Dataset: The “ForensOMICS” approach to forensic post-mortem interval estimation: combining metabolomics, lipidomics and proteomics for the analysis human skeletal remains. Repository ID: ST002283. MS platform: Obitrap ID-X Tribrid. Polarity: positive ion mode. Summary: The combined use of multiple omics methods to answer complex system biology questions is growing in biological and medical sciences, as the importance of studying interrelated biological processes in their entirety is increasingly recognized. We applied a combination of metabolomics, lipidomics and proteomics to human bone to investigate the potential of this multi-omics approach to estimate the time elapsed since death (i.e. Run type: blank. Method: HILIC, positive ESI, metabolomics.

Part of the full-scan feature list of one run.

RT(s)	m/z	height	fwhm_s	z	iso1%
3	201.240	3.4e4	23	-	-
3	924.639	2.7e4	3	-	-
5	371.299	2.4e4	10	-	-
6	626.397	7.8e4	3	-	-
6	641.776	4.8e4	14	-	-
6	538.538	4.6e4	7	-	-
6	600.467	3.9e4	18	-	-
6	446.260	3.7e4	10	-	-
6	521.828	3.6e4	6	-	-
6	565.566	3.4e4	31	-	-
6	513.322	3.2e4	8	-	-
6	328.205	3.1e4	5	-	-
6	758.221	2.6e4	6	-	-
6	453.398	2.5e4	5	-	-
7	644.458	3.8e4	6	-	-
7	496.876	2.6e4	6	-	-
8	518.317	5.4e4	10	-	-
8	864.535	4.9e4	5	-	-
8	445.790	4.5e4	24	-	-
8	386.239	3.9e4	9	-	-
8	440.322	3.8e4	6	-	-
8	661.487	3.7e4	3	-	-
8	543.841	3.7e4	9	-	-
8	657.534	3.6e4	8	-	-
8	885.548	3.4e4	5	2	111
8	950.726	3.2e4	3	-	-
8	628.383	3.1e4	4	-	-
8	364.342	3.0e4	10	-	-
11	622.773	4.9e4	8	-	-
11	968.166	3.6e4	7	-	-
11	644.959	3.1e4	6	-	-
11	415.254	3.1e4	6	-	-
11	354.285	3.1e4	5	-	-
11	230.248	2.3e4	8	-	-
11	303.883	1.8e5	4	-	-
11	186.981	3.4e4	11	-	-
11	138.066	2.8e4	5	-	-
12	164.920	4.2e4	85	-	-
13	710.495	3.0e4	13	-	-
13	658.474	3.0e4	6	-	-
13	171.138	3.0e4	14	-	-
13	758.220	2.6e4	5	-	-
13	554.728	2.7e4	9	-	-
14	358.207	2.6e4	5	-	-
14	142.938	2.4e4	6	-	-
14	683.499	4.4e4	5	-	-
14	639.474	2.8e4	7	-	-
14	226.180	2.4e4	5	-	-
15	705.513	3.5e4	8	-	-
15	658.509	2.8e4	14	-	-
16	798.500	3.9e4	9	-	-
16	642.111	3.8e4	19	-	-
16	174.992	2.7e4	5	-	-
16	440.322	2.6e4	9	-	-
16	684.202	2.5e4	14	-	-
16	453.325	2.3e4	14	-	-
17	538.679	3.7e4	8	-	-
17	578.369	3.5e4	7	-	-
17	474.291	3.3e4	9	-	-
17	172.152	3.0e4	8	-	-
17	527.435	2.7e4	8	-	-
17	348.273	2.3e4	6	-	-
18	519.376	5.9e4	19	-	-
18	757.035	4.4e4	2	-	-
18	319.284	3.0e4	3	-	-
18	535.334	2.9e4	6	-	-
18	136.021	2.7e4	5	-	-
18	167.079	2.6e4	4	-	-
18	749.540	4.0e4	14	-	-
18	924.640	3.8e4	18	-	-
18	392.374	3.5e4	28	-	-
18	536.905	3.5e4	5	-	-
18	392.749	3.3e4	7	-	-
18	908.554	2.7e4	4	-	-
21	175.096	2.6e4	15	-	-
21	640.403	7.1e4	6	-	-
21	697.440	5.4e4	40	-	-
21	415.254	4.8e4	14	-	-
21	430.265	4.7e4	7	-	-
21	946.152	4.6e4	55	-	-
21	655.414	4.5e4	25	-	-
21	370.736	4.0e4	5	-	-
21	402.233	3.1e4	6	-	-
21	391.342	2.5e4	5	-	-
21	138.066	2.4e4	8	-	-
22	613.094	5.4e4	6	-	-
22	651.789	5.1e4	21	-	-
22	587.366	3.6e4	14	-	-
22	626.397	3.4e4	15	-	-
22	866.598	3.4e4	5	-	-
22	700.427	3.2e4	17	-	-
22	776.231	3.1e4	5	-	-
22	543.841	3.0e4	6	-	-
22	282.221	2.9e4	5	-	-
22	850.250	2.8e4	6	-	-
22	371.299	2.4e4	4	-	-
23	354.285	3.0e4	14	-	-
23	521.829	2.6e4	5	-	-
23	143.959	2.5e4	4	-	-
23	798.501	3.9e4	7	-	-
23	617.461	2.9e4	9	-	-
23	105.954	2.5e4	18	-	-
24	683.499	2.5e4	4	-	-
26	578.370	3.0e4	5	-	-
26	319.284	2.4e4	6	-	-
27	554.393	9.7e4	2	-	-
27	776.485	5.4e4	9	-	-
27	864.038	5.4e4	14	2	69
27	600.468	4.5e4	7	-	-
27	701.559	4.3e4	10	-	-
27	950.725	4.1e4	17	-	-
27	627.770	3.6e4	9	-	-
27	569.481	3.2e4	4	-	-
27	909.623	3.2e4	5	2	93
27	519.711	3.1e4	6	-	-
27	506.894	3.1e4	4	-	-
27	622.946	2.7e4	6	-	-
27	644.959	2.5e4	7	-	-
27	862.672	2.4e4	7	-	-
27	587.423	2.3e4	6	-	-
27	779.048	3.2e4	18	-	-
27	656.452	3.1e4	6	-	-
27	179.063	2.9e4	29	-	-
28	565.854	2.8e4	4	-	-
29	499.314	3.3e4	31	-	-
29	669.754	2.9e4	7	-	-
29	642.111	2.5e4	4	-	-
31	534.720	4.1e4	9	-	-
31	490.285	2.9e4	14	-	-
31	269.211	2.5e4	5	-	-
31	358.207	2.3e4	6	-	-
31	612.426	8.9e4	5	-	-
31	924.640	5.2e4	6	-	-
31	885.548	4.7e4	9	2	80
31	422.384	3.7e4	8	-	-
31	788.478	3.6e4	34	-	-
31	849.517	3.5e4	4	-	-
31	556.405	3.4e4	18	-	-
31	227.127	3.2e4	24	-	-
32	453.325	2.5e4	5	-	-
33	173.461	1.4e5	3	-	-
33	349.183	4.7e4	9	-	-
33	328.233	4.4e4	7	-	-
33	658.510	4.0e4	5	-	-
33	613.507	3.3e4	4	-	-
33	509.328	2.8e4	4	-	-
33	470.332	2.9e4	4	-	-
33	403.378	2.8e4	21	-	-
34	651.121	8.9e4	6	-	-
34	597.046	5.1e4	27	-	-
34	474.291	4.2e4	14	-	-
34	702.502	3.8e4	4	-	-
34	709.514	3.7e4	8	-	-
34	671.128	3.6e4	5	-	-
34	784.489	3.3e4	14	-	-
34	651.789	3.3e4	4	-	-
34	146.100	3.1e4	59	-	-
34	420.319	3.0e4	19	-	-
34	793.565	3.0e4	4	-	-
34	319.284	2.7e4	4	-	-
34	177.112	2.7e4	10	-	-
34	931.635	2.7e4	7	-	-
34	573.358	2.4e4	6	-	-
34	354.285	2.9e4	6	-	-
35	538.679	4.5e4	5	-	-
35	521.772	4.3e4	24	-	-
36	521.828	2.9e4	5	-	-
36	859.101	2.8e4	5	-	-
37	549.061	1.8e5	5	-	-
37	519.042	9.2e4	5	-	-
37	479.643	5.9e4	19	-	-
37	528.907	4.9e4	25	-	-
37	401.764	4.8e4	24	-	-
37	543.842	4.6e4	5	-	-
37	866.598	4.2e4	21	-	-
37	392.749	4.0e4	13	-	-
37	727.526	3.7e4	20	-	-
37	600.468	3.7e4	9	-	-
37	683.500	3.5e4	9	-	-
37	628.383	3.4e4	14	-	-
37	509.698	3.3e4	6	-	-
37	968.166	3.2e4	6	-	-
37	440.322	2.6e4	12	-	-
37	608.097	4.2e4	16	-	-
37	171.138	3.7e4	25	-	-
37	657.534	3.3e4	5	-	-
37	179.063	2.8e4	11	-	-
37	862.672	2.8e4	6	-	-
37	235.180	2.6e4	9	-	-
38	665.796	6.7e4	9	-	-
38	779.048	3.9e4	19	-	-
38	670.089	3.8e4	7	-	-
38	524.003	3.2e4	4	-	-
38	415.254	2.8e4	3	-	-
39	906.698	3.2e4	60	-	-
39	284.206	4.4e4	16	-	-
39	798.500	4.3e4	8	-	-
39	924.641	4.1e4	17	-	-
39	823.074	3.9e4	4	-	-
39	558.917	3.8e4	11	-	-
39	386.239	3.7e4	6	-	-
39	201.240	3.2e4	35	-	-
40	439.382	3.9e4	50	-	-
40	600.382	3.4e4	4	-	-
40	832.504	3.3e4	7	-	-
40	228.195	3.3e4	11	-	-
40	240.180	3.1e4	4	-	-
40	908.553	3.0e4	4	-	-
40	850.250	2.5e4	6	-	-
40	888.613	2.4e4	4	-	-
40	172.152	3.0e4	20	-	-
40	641.073	2.8e4	4	-	-
40	994.752	2.6e4	2	-	-
40	453.325	2.6e4	4	-	-
40	566.498	2.4e4	6	-	-
41	269.211	2.4e4	6	-	-
41	173.461	1.9e5	8	-	-
41	681.139	4.8e4	15	-	-
41	837.089	4.7e4	22	-	-
41	580.930	4.7e4	24	-	-
41	556.405	3.8e4	4	-	-
41	656.400	3.0e4	11	-	-
41	952.579	2.9e4	4	-	-
41	518.317	2.8e4	14	-	-
41	540.900	2.5e4	5	-	-
42	887.609	6.4e4	8	-	-
42	613.094	5.7e4	3	-	-
42	509.460	3.4e4	18	-	-
43	705.513	4.7e4	25	-	-
43	702.213	4.1e4	28	-	-
43	284.178	3.8e4	74	-	-
43	223.117	3.3e4	16	-	-
43	354.285	3.1e4	5	-	-
43	967.664	2.7e4	19	-	-
43	617.460	2.4e4	4	-	-
43	423.777	5.8e4	5	-	-
43	626.397	5.6e4	8	-	-
43	820.510	5.1e4	15	-	-
43	370.736	5.0e4	8	-	-
43	543.340	5.0e4	36	-	-
43	430.264	5.0e4	15	-	-
43	784.488	4.9e4	5	-	-
43	909.621	4.9e4	6	2	66
43	578.369	4.8e4	9	-	-
43	587.366	4.4e4	26	-	-
43	600.467	4.3e4	4	-	-
43	349.183	4.2e4	3	-	-
43	655.414	4.0e4	13	-	-
43	392.749	3.7e4	5	-	-
43	527.435	3.6e4	27	-	-
43	805.492	3.0e4	8	-	-
43	562.343	2.4e4	5	-	-
44	492.377	5.0e4	19	-	-
44	864.533	3.6e4	4	-	-
44	422.384	3.4e4	9	-	-
44	710.495	3.2e4	18	-	-
44	227.127	3.1e4	7	-	-
44	371.101	2.9e4	10	-	-
44	415.254	2.7e4	3	-	-
44	538.538	2.5e4	9	-	-
44	771.552	3.9e4	18	-	-
44	553.487	3.8e4	14	-	-
44	798.500	3.7e4	11	-	-
44	513.822	3.4e4	15	-	-
44	565.566	3.3e4	10	-	-
44	453.416	3.2e4	8	-	-
44	474.291	2.8e4	5	-	-
44	509.328	2.8e4	4	-	-
45	445.790	4.2e4	31	-	-
45	538.679	4.0e4	5	-	-
45	303.883	3.9e4	12	-	-
45	885.550	3.6e4	7	-	-
46	672.410	4.0e4	30	-	-
46	338.341	4.0e4	12	-	-
46	277.191	3.8e4	93	-	-
46	622.946	2.7e4	6	-	-
46	568.030	2.6e4	7	-	-
47	842.526	2.8e4	6	-	-
47	881.116	2.7e4	3	-	-
47	600.933	2.7e4	4	-	-
47	664.457	2.9e4	9	-	-
49	656.786	3.4e4	5	-	-
49	371.102	2.4e4	4	-	-
49	484.380	4.7e4	5	-	-
49	859.102	2.7e4	3	-	-
49	395.363	2.6e4	9	-	-
49	534.721	2.5e4	4	-	-
49	125.107	2.4e4	11	-	-
49	684.203	2.4e4	4	-	-
50	553.355	3.4e4	4	-	-
50	489.807	7.1e4	11	-	-
50	655.079	3.0e4	9	-	-
51	140.995	2.5e4	6	-	-
51	524.004	3.0e4	7	-	-
51	298.186	2.3e4	5	-	-
53	228.196	3.1e4	7	-	-
53	124.039	2.8e4	6	-	-
53	622.773	2.4e4	5	-	-
54	357.348	2.7e4	7	-	-
54	450.416	2.4e4	5	-	-
56	256.263	2.4e4	14	-	-
56	145.985	2.3e4	5	-	-
57	646.970	7.3e4	12	-	-
57	558.917	6.1e4	9	-	-
57	554.727	4.5e4	12	-	-
57	688.485	4.2e4	8	-	-
57	556.405	3.6e4	3	-	-
57	491.309	3.4e4	8	-	-
57	536.904	3.3e4	9	-	-
57	573.359	3.0e4	9	-	-
57	125.986	2.8e4	5	-	-
57	469.392	2.8e4	11	-	-
57	179.064	2.7e4	10	-	-
57	509.461	2.6e4	2	-	-
58	464.634	5.1e4	5	-	-
59	923.637	7.5e4	13	-	-
59	661.487	2.9e4	12	-	-
59	543.841	2.5e4	18	-	-
59	593.088	1.2e5	9	-	-
59	798.500	6.4e4	12	-	-
59	363.311	4.4e4	52	-	-
59	655.079	3.9e4	25	-	-
59	521.828	3.7e4	12	-	-
59	885.548	3.4e4	7	-	-
59	658.475	3.3e4	8	-	-
59	527.435	3.2e4	22	-	-
59	518.317	3.1e4	24	-	-
59	553.354	3.1e4	5	-	-
59	391.285	3.0e4	10	-	-
59	710.494	2.6e4	7	-	-
60	172.152	2.7e4	19	-	-
60	538.679	2.9e4	9	-	-
60	386.239	2.6e4	10	-	-
61	950.725	3.4e4	19	-	-
61	142.938	3.3e4	34	-	-
61	319.284	2.9e4	11	-	-
62	651.456	7.0e4	15	3	61
62	797.998	6.8e4	31	-	-
62	844.586	5.6e4	9	-	-
62	598.420	5.3e4	11	-	-
62	580.930	4.7e4	13	-	-
62	584.473	4.7e4	12	-	-
62	401.764	4.6e4	11	-	-
62	627.770	3.9e4	5	-	-
62	513.321	3.8e4	9	-	-
62	864.533	3.7e4	5	-	-
62	453.416	2.4e4	8	-	-
62	996.605	2.3e4	8	-	-
62	680.806	5.8e4	9	-	-
62	641.777	3.8e4	30	-	-
62	227.128	2.8e4	5	-	-
63	713.009	6.2e4	17	-	-
63	924.641	4.1e4	11	-	-
63	669.754	3.4e4	12	3	89
63	980.593	2.7e4	6	-	-
63	499.314	3.4e4	9	-	-
63	600.431	3.0e4	6	-	-
63	776.231	2.6e4	19	-	-
63	393.210	2.5e4	7	-	-
64	173.461	2.0e5	4	-	-
64	910.123	4.1e4	11	-	-
64	349.183	4.1e4	19	-	-
64	415.254	4.0e4	9	-	-
64	124.039	2.8e4	7	-	-
64	342.212	2.4e4	11	-	-
64	644.457	3.8e4	9	-	-
64	510.033	3.2e4	6	-	-
64	240.180	2.4e4	5	-	-
65	494.653	2.9e4	5	-	-
66	364.342	3.0e4	15	-	-
66	741.466	2.9e4	10	-	-
66	627.770	2.8e4	3	-	-
66	125.107	2.4e4	14	-	-
66	170.096	2.4e4	4	-	-
66	528.906	5.3e4	16	-	-
66	474.291	4.3e4	21	-	-
66	608.097	3.3e4	6	-	-
66	684.202	2.8e4	3	-	-
66	587.366	2.6e4	10	-	-
67	173.459	1.6e5	4	-	-
67	132.102	2.4e4	8	-	-
67	705.513	2.9e4	5	-	-
68	509.460	2.8e4	7	-	-
68	556.404	2.4e4	8	-	-
69	227.128	2.4e4	6	-	-
69	470.332	2.7e4	6	-	-
69	600.932	2.7e4	4	-	-
70	543.339	4.0e4	12	-	-
70	866.598	3.0e4	23	-	-
70	256.263	2.9e4	8	-	-
70	909.621	3.1e4	21	-	-
70	622.773	3.0e4	6	-	-
70	628.498	2.9e4	10	-	-
70	656.786	2.6e4	10	-	-
70	557.348	2.6e4	5	-	-
70	433.388	2.6e4	4	-	-
71	420.319	3.3e4	31	-	-
71	553.486	3.0e4	9	-	-
71	495.814	2.7e4	6	-	-
72	655.414	4.6e4	24	-	-
